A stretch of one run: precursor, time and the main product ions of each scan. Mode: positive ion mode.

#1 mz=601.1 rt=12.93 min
strong (>30%): 89.1 133.2 601.1 415.7 584.0
medium (5-30%): 177.3 585.0 85.2 416.7 257.5 130.2 87.1 117.2 221.4 173.5 134.2
weak (<5%): 301.6

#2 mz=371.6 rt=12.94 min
strong (>30%): 305.6 95.2 307.5 289.5 109.2 323.6 81.2 123.2 135.3 341.6 173.5 325.6 121.2 69.1 279.5 67.1

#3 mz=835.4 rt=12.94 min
strong (>30%): 173.5 313.6 133.2 89.1
medium (5-30%): 637.0 173.5 309.5 177.3 622.1 227.3 723.3 638.0 281.7 588.9 442.5 245.4 151.6 300.4

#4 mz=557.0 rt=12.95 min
strong (>30%): 89.1 133.2 540.0 557.0 371.6
medium (5-30%): 177.3 541.0 85.2 257.5 372.6 130.2 301.6 221.4 117.2 73.1
weak (<5%): 134.2 87.1 97.2

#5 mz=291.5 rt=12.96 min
strong (>30%): 291.5 263.5
medium (5-30%): 173.5 93.2 95.2 107.2 121.2 81.2 135.3 251.3 291.5 67.1 179.3 133.2 57.1 149.3 245.5
weak (<5%): 99.9

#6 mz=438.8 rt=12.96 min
strong (>30%): 239.4 89.1 133.2 421.8
medium (5-30%): 71.2 177.3 240.4 85.2 422.8
weak (<5%): 130.2 151.2

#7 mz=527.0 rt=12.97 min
strong (>30%): 327.5 89.1 133.2
medium (5-30%): 328.5 177.3 527.0 173.5 509.9 283.5
weak (<5%): 283.5 239.4 134.2 510.9

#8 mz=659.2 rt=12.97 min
strong (>30%): 89.1 133.2 459.7 659.2
medium (5-30%): 177.3 460.7 642.1 87.1 221.4
weak (<5%): 134.2 415.7 130.2

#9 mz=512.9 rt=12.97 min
strong (>30%): 89.1 133.2 495.9 327.5
medium (5-30%): 496.9 512.9 177.3 71.2 85.2 257.5 130.2 328.5 173.5 301.6 117.2 283.5 134.2
weak (<5%): 73.1

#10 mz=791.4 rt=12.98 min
strong (>30%): 133.2 89.1 791.4 591.9 177.3 593.0
medium (5-30%): 173.5 87.1 221.4 134.2 131.2 178.3
weak (<5%): 130.2 265.4 309.5 175.3 283.5

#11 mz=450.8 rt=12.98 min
strong (>30%): 215.3 243.4 89.1
medium (5-30%): 289.5 450.8 133.2 450.7 216.3 168.2 71.2 95.2 81.2 283.5 201.3 109.2 85.2 83.2 121.2

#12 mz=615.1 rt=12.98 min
strong (>30%): 89.1 415.7 133.2 615.1 177.3
medium (5-30%): 416.7 130.2 598.0 173.5 221.4 87.1
weak (<5%): 134.2 327.5 188.3

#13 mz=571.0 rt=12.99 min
strong (>30%): 89.1 133.2 372.6 371.6
medium (5-30%): 177.3 134.2 90.2 373.6 173.5 178.3 109.2 211.3 283.5 155.2 555.0 277.5 95.2

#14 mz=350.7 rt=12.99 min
strong (>30%): 319.5 151.2 89.1 291.5 71.2 333.6
medium (5-30%): 85.2 235.4 249.4 133.2 87.1 221.4 69.1
weak (<5%): 334.6 207.3 109.2

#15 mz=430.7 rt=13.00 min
strong (>30%): 430.7 120.2
medium (5-30%): 370.6 141.3 81.2 169.3 71.2 430.7 279.5 123.2 121.2 95.2 109.2 125.2 97.2 398.7 230.4 67.1

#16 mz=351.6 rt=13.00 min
strong (>30%): 319.5 291.5
medium (5-30%): 249.4 320.5 235.4 151.2 89.1 334.6 292.5 351.6 152.3 71.2 69.1 95.2 173.5 81.2

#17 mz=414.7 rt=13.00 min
strong (>30%): 373.6 205.4 175.3 149.3 143.2 223.4 365.6 109.2 397.7 157.2 123.2 111.2 85.1 347.6 95.2 333.6 69.1 383.7

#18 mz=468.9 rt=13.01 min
strong (>30%): 89.1 451.8 133.2 283.5
medium (5-30%): 452.8 177.3 71.2 85.2 257.5 468.9 130.2 301.6 284.5
weak (<5%): 239.4

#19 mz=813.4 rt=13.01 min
strong (>30%): 313.6 314.6 553.1
medium (5-30%): 552.0 173.5 554.1 540.8 539.8 315.6 239.5 541.8 95.2 240.5
weak (<5%): 109.2 466.7

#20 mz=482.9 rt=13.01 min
strong (>30%): 283.5 89.1 133.2
medium (5-30%): 177.3 284.5 465.8 482.9
weak (<5%): 195.3

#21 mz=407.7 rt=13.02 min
strong (>30%): 407.7
medium (5-30%): 149.2 89.1 133.2 195.3 71.2 69.1
weak (<5%): 407.7 239.4 85.2 167.2 177.3 130.2 407.7 111.2 150.2 109.2 173.5

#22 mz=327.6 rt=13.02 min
strong (>30%): 71.1 72.1 89.2 282.6
medium (5-30%): 327.7 327.6 327.5 95.2 71.2 299.6
weak (<5%): 81.2 283.6 109.2

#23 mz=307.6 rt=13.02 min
strong (>30%): 95.2 69.1 109.2 81.2 83.2 123.2 307.5 107.2 135.3 121.2 97.2 207.4 149.3 289.5 261.5 307.6

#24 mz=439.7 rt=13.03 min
strong (>30%): 439.7 239.4 89.1 240.4 133.2
medium (5-30%): 379.7 134.2 90.2 109.2 422.8 95.2 439.9 407.7 71.2 81.2 130.2 177.3 121.2

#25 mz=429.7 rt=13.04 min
strong (>30%): 429.7 429.7
medium (5-30%): 363.6 331.6 399.7
weak (<5%): 411.7 109.2 381.6 303.5 379.6 95.2 120.2 313.5 81.2 349.6 335.6 141.2 121.2

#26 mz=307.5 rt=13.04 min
strong (>30%): 307.5 95.2 81.2 69.1 109.2 123.2 121.2 83.2
medium (5-30%): 107.2 307.6 67.1 93.2 135.3 275.5 97.2 207.4

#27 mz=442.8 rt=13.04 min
strong (>30%): 365.7 375.7 347.6 393.7 123.2 109.2 361.6 95.2 411.7 323.6 121.2
medium (5-30%): 357.6 81.1 135.3 425.7 407.7 83.2 305.6

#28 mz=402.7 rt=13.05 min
strong (>30%): 321.6 353.6 303.5
medium (5-30%): 307.6 322.6 371.6 95.2 275.5 293.5 354.6 109.2 81.2 304.5 121.2 385.7 285.5 123.2

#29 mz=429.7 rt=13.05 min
strong (>30%): 429.7
medium (5-30%): 363.6 429.7 331.6 120.2 399.7
weak (<5%): 381.6 303.5 95.2 83.2 349.6 313.5 141.2 109.2 335.6 111.2 81.2 121.2

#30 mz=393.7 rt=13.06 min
strong (>30%): 393.7 195.3
medium (5-30%): 89.1 133.2 377.7
weak (<5%): 177.3 393.7 71.2 109.2 95.2 151.2 363.7 361.6 85.2 107.2 123.2 393.6 69.1

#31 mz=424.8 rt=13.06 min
strong (>30%): 407.7 89.1 133.2 239.4
medium (5-30%): 71.2 408.7 85.2 177.3 130.2 257.5 195.3 151.2

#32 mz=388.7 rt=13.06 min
strong (>30%): 307.5 325.6
medium (5-30%): 339.6 289.5 308.5 279.5 326.6 237.5 95.2 340.6 215.3 109.2 81.2 311.6 135.3
weak (<5%): 141.2

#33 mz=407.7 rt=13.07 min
strong (>30%): 407.7 89.1
medium (5-30%): 133.2 71.2 195.3 215.3 216.3 239.4 149.2 85.2 407.7 363.7
weak (<5%): 177.3 246.4 245.4 407.7 69.1 257.5

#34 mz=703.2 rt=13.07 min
strong (>30%): 89.1 133.2 503.8 703.2 177.3
medium (5-30%): 504.8 87.1 130.2 221.4 134.2
weak (<5%): 459.7 283.5

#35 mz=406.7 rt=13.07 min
strong (>30%): 215.3 245.4 89.1
medium (5-30%): 133.2 71.2 277.4 216.3 83.2 189.3 239.4 201.3
weak (<5%): 149.2 111.2 85.2 173.5 246.4

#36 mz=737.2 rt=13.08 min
strong (>30%): 313.6 539.9 301.5 540.9
medium (5-30%): 245.4 314.6 227.4 302.5 121.2 163.3
weak (<5%): 95.2 181.3 139.2

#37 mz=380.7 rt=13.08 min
strong (>30%): 89.1 363.7 195.3 133.2
medium (5-30%): 71.2 85.2 364.7 177.3 130.2 151.2 107.2
weak (<5%): 257.5

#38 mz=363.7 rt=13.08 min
strong (>30%): 89.1 133.2 195.3
medium (5-30%): 71.2 85.2 363.7 177.3 151.2
weak (<5%): 107.2

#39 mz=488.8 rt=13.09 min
strong (>30%): 269.4 283.5 407.7 255.4 173.5 95.2 439.7 241.4 251.4 389.7 109.2 279.5 375.6 121.2 81.2 421.7 186.3 135.3

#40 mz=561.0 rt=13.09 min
strong (>30%): 309.5 277.5 323.6 203.3 561.1 125.2 310.6 291.5
medium (5-30%): 173.5 560.9 97.2 278.5 324.6 121.2 81.2 109.2 107.2 185.3

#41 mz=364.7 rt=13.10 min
strong (>30%): 89.1
medium (5-30%): 133.2 71.2 151.2 195.3 90.2 364.7 185.3 196.3 134.2 85.2 333.6 72.2 86.2
weak (<5%): 69.1 107.2 83.2

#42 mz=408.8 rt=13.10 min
strong (>30%): 408.7 195.3 89.1 133.2
medium (5-30%): 359.6 377.6 95.2 345.6 363.7 121.2 173.5 109.2 177.3 83.2 69.1 327.6 71.2 209.3

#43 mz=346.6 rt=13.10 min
strong (>30%): 346.6 300.6 328.6
medium (5-30%): 329.6 301.6 185.3 310.6 173.5 95.2 69.1
weak (<5%): 346.6 173.5 81.2 346.6 133.2 315.5 346.7

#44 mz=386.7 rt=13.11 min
strong (>30%): 386.7
medium (5-30%): 144.2 337.6 176.3 109.2 95.2 371.6 81.2 116.2 123.2 121.2 69.1 135.3 319.6 133.2 137.3 158.2
weak (<5%): 386.8

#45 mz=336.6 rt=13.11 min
strong (>30%): 89.1 151.2 319.6
medium (5-30%): 133.2 71.2 85.2 130.2 320.6
weak (<5%): 107.2

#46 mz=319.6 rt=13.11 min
strong (>30%): 89.1 151.2 71.2
medium (5-30%): 133.2 85.2
weak (<5%): 107.2

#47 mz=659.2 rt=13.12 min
strong (>30%): 89.1 459.7 133.2 659.2 177.3
medium (5-30%): 460.7 130.2 87.1 221.4 134.2 415.7
weak (<5%): 173.5 283.5 371.6

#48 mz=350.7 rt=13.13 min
strong (>30%): 151.2 89.1
medium (5-30%): 319.5 71.2 85.2 133.2 333.6 291.5 95.2 109.2 152.3 81.2 333.6 319.6 117.2 121.2

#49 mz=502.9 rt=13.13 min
strong (>30%): 453.8 435.8 95.2 109.2 121.2 407.7 173.5 403.7 81.2 135.3 385.7 123.2 283.5 502.8 83.2 203.3 251.4 97.2

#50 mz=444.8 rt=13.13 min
strong (>30%): 444.8 377.6 134.2 345.6 109.2 279.5 95.2 395.7 81.2 135.3 384.7
medium (5-30%): 317.6 83.2 123.2 363.6 413.7 121.2 107.2

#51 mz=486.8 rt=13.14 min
strong (>30%): 117.2 113.2 405.7 437.8 95.2 109.2 81.2 359.7 133.2 251.4 123.2 419.7 121.2 486.8 135.3 455.7 387.7 283.5

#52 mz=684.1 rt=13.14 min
strong (>30%): 684.1
medium (5-30%): 173.5 95.2 495.8 123.2
weak (<5%): 497.8 81.2 135.2 159.3 133.2 496.8 159.6 314.6 165.3 355.4 133.2 103.6 107.2

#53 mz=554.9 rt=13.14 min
strong (>30%): 554.9 173.5
medium (5-30%): 95.2 109.2 89.1 133.2 133.2 135.3 107.2 147.3 81.2 125.2 222.3 151.3 149.3 159.3 161.3 519.8

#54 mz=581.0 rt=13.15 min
strong (>30%): 580.9 109.2 121.2 549.9 564.9 83.2 107.2 95.2 125.2 173.5 119.2 146.8 581.0 133.2 123.2 545.9 123.2 141.2

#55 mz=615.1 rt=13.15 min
strong (>30%): 415.7 89.1 133.2 615.1
medium (5-30%): 177.3 416.7 130.2 87.1 371.6 221.4 134.2
weak (<5%): 327.5 283.5

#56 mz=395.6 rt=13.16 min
strong (>30%): 195.3 89.1 395.7 196.3 395.6 95.2 133.2 378.7 109.2 81.2 69.1
medium (5-30%): 263.5 83.2 97.2 245.5 121.2 71.2 90.2

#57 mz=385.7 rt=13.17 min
strong (>30%): 144.2 176.3 337.6 319.6 116.2 109.2 95.2 121.2 231.4 135.3
medium (5-30%): 125.2 158.2 69.1 81.2 84.1 173.5 369.7

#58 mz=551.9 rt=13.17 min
strong (>30%): 551.9 551.8
medium (5-30%): 552.2 95.2 109.2 173.3 163.2 133.2 135.3 123.2 81.2 551.9 511.8 149.3 295.6 552.1 503.8 121.2

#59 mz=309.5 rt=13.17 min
strong (>30%): 277.5
medium (5-30%): 151.3 81.2 95.1 107.2 69.1 93.2 67.1 81.1 203.3 161.3 125.2 133.2 95.2 147.3 105.2 149.3

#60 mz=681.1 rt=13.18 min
strong (>30%): 313.6 483.8 245.4 227.4 484.9
medium (5-30%): 314.6 189.3 125.2 171.3 246.4 97.2 228.4

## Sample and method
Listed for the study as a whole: Synechococcus, environmental samples
MS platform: Orbitrap ID-X
Preparation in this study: Solid-phase extraction (PPL) of marine DOM and algal extracts; LC-MS/MS on Orbitrap ID-X, positive mode, data-dependent MS2.
Study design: Interlaboratory comparison of LC-MS analysis of marine dissolved organic matter and algal extracts. Samples include algal extracts (A), a mixture (M), and dilutions/mixtures thereof, with blanks and QC mixes measured in triplicate in positive mode.
Sample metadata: method: Orbitrap ID-X, positive mode, MS2; extract: PPL solid-phase extraction
Study: DOM Interlab-LCMS 2021 - lab13
Tags: DOM, Interlab study
